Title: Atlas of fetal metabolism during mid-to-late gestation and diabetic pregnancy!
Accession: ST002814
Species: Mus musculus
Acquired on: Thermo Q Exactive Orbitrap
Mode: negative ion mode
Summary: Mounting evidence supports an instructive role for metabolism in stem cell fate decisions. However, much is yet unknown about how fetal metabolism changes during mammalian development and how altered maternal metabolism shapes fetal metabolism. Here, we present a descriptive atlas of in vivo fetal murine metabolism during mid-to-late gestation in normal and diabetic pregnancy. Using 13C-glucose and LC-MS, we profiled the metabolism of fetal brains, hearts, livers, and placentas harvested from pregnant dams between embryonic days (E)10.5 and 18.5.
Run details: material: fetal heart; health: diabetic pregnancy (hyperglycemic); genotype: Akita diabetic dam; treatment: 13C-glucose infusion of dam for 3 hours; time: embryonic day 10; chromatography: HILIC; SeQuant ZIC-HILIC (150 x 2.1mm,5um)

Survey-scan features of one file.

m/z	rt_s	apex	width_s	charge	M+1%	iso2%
116.9407	1150	3.7e4	30	-	-	-
160.9634	1153	2.9e4	27	-	-	-
760.6724	1153	2.0e4	17	-	-	-
116.9271	1156	3.7e4	21	-	-	-
184.9513	1156	2.0e4	77	-	-	-
920.5660	1160	2.9e4	21	-	-	-
776.6453	1160	1.7e4	18	-	-	-
692.6644	1163	3.8e4	31	-	-	-
456.7752	1163	3.5e4	21	1	40	-
936.5409	1163	1.9e4	18	-	-	-
101.9794	1163	1.9e4	57	-	-	-
694.6627	1163	1.3e4	18	-	-	-
670.6832	1167	3.2e4	28	-	-	-
814.6028	1167	3.2e4	25	-	-	-
648.7013	1167	2.8e4	25	-	-	-
708.6385	1167	2.7e4	28	-	-	-
134.9241	1167	2.4e4	53	-	-	-
526.7625	1167	2.1e4	28	-	-	-
517.7438	1167	1.8e4	14	-	-	-
509.7569	1167	1.6e4	21	-	-	-
87.0186	1167	1.2e4	289	-	-	-
564.7192	1170	6.0e4	28	-	-	-
586.7003	1170	5.5e4	32	-	-	-
400.7890	1170	3.1e4	29	-	-	-
830.5764	1170	2.4e4	28	-	-	-
588.6987	1170	2.3e4	25	-	-	-
506.7510	1170	2.2e4	32	-	-	-
116.9757	1170	1.8e4	28	-	-	-
846.5498	1170	1.7e4	21	-	-	-
952.5139	1170	1.3e4	21	-	-	-
480.7363	1174	9.3e4	32	-	-	-
442.7813	1174	6.7e4	28	-	-	-
602.6741	1174	3.6e4	28	-	-	-
482.7342	1174	3.5e4	29	-	-	-
504.7812	1174	2.8e4	29	-	-	-
686.6563	1174	2.6e4	25	-	-	-
664.6753	1174	2.5e4	21	-	-	-
194.9480	1174	2.4e4	43	-	-	-
520.7548	1174	2.3e4	25	-	-	-
566.7175	1174	2.2e4	25	-	-	-
